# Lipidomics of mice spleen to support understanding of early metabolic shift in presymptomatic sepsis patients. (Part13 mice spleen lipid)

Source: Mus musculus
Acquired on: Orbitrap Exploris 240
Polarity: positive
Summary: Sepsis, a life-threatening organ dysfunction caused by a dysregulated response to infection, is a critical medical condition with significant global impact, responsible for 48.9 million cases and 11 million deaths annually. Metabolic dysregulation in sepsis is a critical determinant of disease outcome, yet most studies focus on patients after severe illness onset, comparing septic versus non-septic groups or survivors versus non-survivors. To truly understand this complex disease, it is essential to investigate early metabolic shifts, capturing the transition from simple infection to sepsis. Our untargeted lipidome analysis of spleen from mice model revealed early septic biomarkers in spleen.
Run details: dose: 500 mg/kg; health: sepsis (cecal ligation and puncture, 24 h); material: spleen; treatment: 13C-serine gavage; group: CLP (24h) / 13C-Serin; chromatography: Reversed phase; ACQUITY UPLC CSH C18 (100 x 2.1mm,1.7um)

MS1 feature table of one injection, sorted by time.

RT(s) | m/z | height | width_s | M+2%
457 | 864.286 | 3.9e5 | 6 | -
457 | 845.529 | 2.8e5 | 7 | -
457 | 512.416 | 2.7e5 | 17 | -
458 | 720.553 | 1.6e6 | 7 | -
458 | 203.086 | 1.1e6 | 12 | -
458 | 781.055 | 8.3e5 | 6 | -
458 | 862.286 | 5.7e5 | 9 | -
458 | 704.518 | 4.5e5 | 7 | -
458 | 865.530 | 4.3e5 | 10 | -
458 | 816.621 | 4.3e5 | 12 | -
458 | 777.540 | 8.7e5 | 5 | -
458 | 769.557 | 7.5e5 | 6 | -
458 | 817.622 | 6.1e5 | 7 | -
458 | 1182.332 | 5.4e5 | 7 | -
458 | 726.165 | 5.1e5 | 5 | 51
458 | 986.219 | 5.1e5 | 8 | -
458 | 914.530 | 4.9e5 | 8 | -
458 | 917.543 | 4.7e5 | 8 | -
458 | 1156.829 | 4.2e5 | 6 | -
458 | 878.520 | 3.5e5 | 10 | -
458 | 579.105 | 3.1e5 | 7 | -
458 | 988.217 | 2.8e5 | 9 | -
459 | 842.522 | 1.3e6 | 8 | -
459 | 780.587 | 8.2e5 | 5 | -
459 | 398.762 | 8.1e5 | 9 | -
459 | 758.222 | 6.7e5 | 10 | -
459 | 910.511 | 6.3e5 | 9 | -
459 | 833.294 | 6.3e5 | 9 | -
459 | 812.039 | 4.7e5 | 5 | -
459 | 942.527 | 4.7e5 | 5 | -
459 | 832.659 | 3.2e5 | 10 | -
459 | 802.245 | 9.2e5 | 8 | -
459 | 803.249 | 8.3e5 | 6 | -
459 | 711.204 | 6.8e5 | 8 | 45
459 | 791.249 | 5.1e5 | 7 | -
459 | 863.286 | 3.4e5 | 7 | -
459 | 860.542 | 2.9e5 | 6 | -
460 | 686.182 | 7.5e5 | 8 | 37
460 | 832.296 | 7.2e5 | 8 | -
460 | 985.530 | 2.8e5 | 6 | -
460 | 297.082 | 2.7e5 | 24 | -
461 | 797.161 | 3.7e6 | 8 | 65
461 | 781.187 | 3.5e6 | 8 | 62
461 | 725.165 | 6.6e5 | 6 | -
461 | 790.249 | 5.5e5 | 8 | -
461 | 834.296 | 4.8e5 | 8 | -
461 | 574.481 | 4.4e5 | 16 | -
461 | 900.498 | 3.0e5 | 3 | -
461 | 552.499 | 9.4e5 | 15 | -
461 | 759.223 | 4.5e5 | 8 | -
461 | 747.258 | 4.3e5 | 8 | -
461 | 792.245 | 3.1e5 | 7 | -
461 | 222.112 | 2.7e5 | 29 | -
463 | 690.507 | 6.4e5 | 11 | -
463 | 667.177 | 3.5e5 | 8 | -
463 | 553.502 | 3.4e5 | 16 | -
466 | 710.511 | 2.7e5 | 9 | -
467 | 625.588 | 3.6e5 | 11 | -
467 | 724.528 | 3.2e5 | 8 | -
467 | 288.922 | 2.7e5 | 7 | -
468 | 718.595 | 4.4e5 | 9 | -
468 | 1000.268 | 2.8e5 | 9 | 101
469 | 686.219 | 1.8e6 | 11 | -
469 | 732.262 | 4.4e5 | 7 | -
469 | 955.757 | 4.1e5 | 7 | -
469 | 689.217 | 4.0e5 | 10 | -
469 | 729.267 | 2.8e6 | 7 | -
469 | 721.163 | 4.3e5 | 8 | 72
469 | 727.245 | 2.9e5 | 8 | -
470 | 950.801 | 3.1e5 | 7 | -
471 | 688.217 | 1.0e6 | 11 | -
471 | 717.590 | 8.6e5 | 10 | -
471 | 742.283 | 8.5e5 | 8 | -
471 | 810.525 | 4.1e5 | 9 | -
471 | 880.261 | 2.2e6 | 7 | 78
471 | 730.265 | 2.1e6 | 8 | -
471 | 593.158 | 1.0e6 | 8 | 41
471 | 894.277 | 8.7e5 | 9 | 73
471 | 706.230 | 8.0e5 | 7 | -
471 | 940.228 | 7.5e5 | 7 | 89
471 | 371.241 | 5.2e5 | 12 | -
471 | 714.251 | 4.6e5 | 9 | -
471 | 873.160 | 4.5e5 | 9 | -
471 | 858.185 | 3.7e5 | 9 | 47
471 | 446.121 | 3.0e5 | 8 | -
471 | 826.491 | 2.8e5 | 9 | -
472 | 853.230 | 3.5e6 | 7 | 40
472 | 820.585 | 1.8e6 | 9 | 18
472 | 908.293 | 1.6e6 | 7 | 70
472 | 822.541 | 1.1e6 | 7 | -
472 | 912.198 | 1.1e6 | 8 | 91
472 | 816.550 | 9.0e5 | 8 | 23
472 | 969.261 | 6.8e5 | 6 | 49
472 | 968.258 | 6.0e5 | 6 | -
472 | 816.596 | 5.0e5 | 9 | -
472 | 817.193 | 3.7e5 | 6 | 58
472 | 954.243 | 2.8e5 | 8 | 82
473 | 857.185 | 4.1e5 | 6 | -
473 | 778.473 | 3.9e5 | 8 | -
473 | 762.504 | 1.4e6 | 8 | -
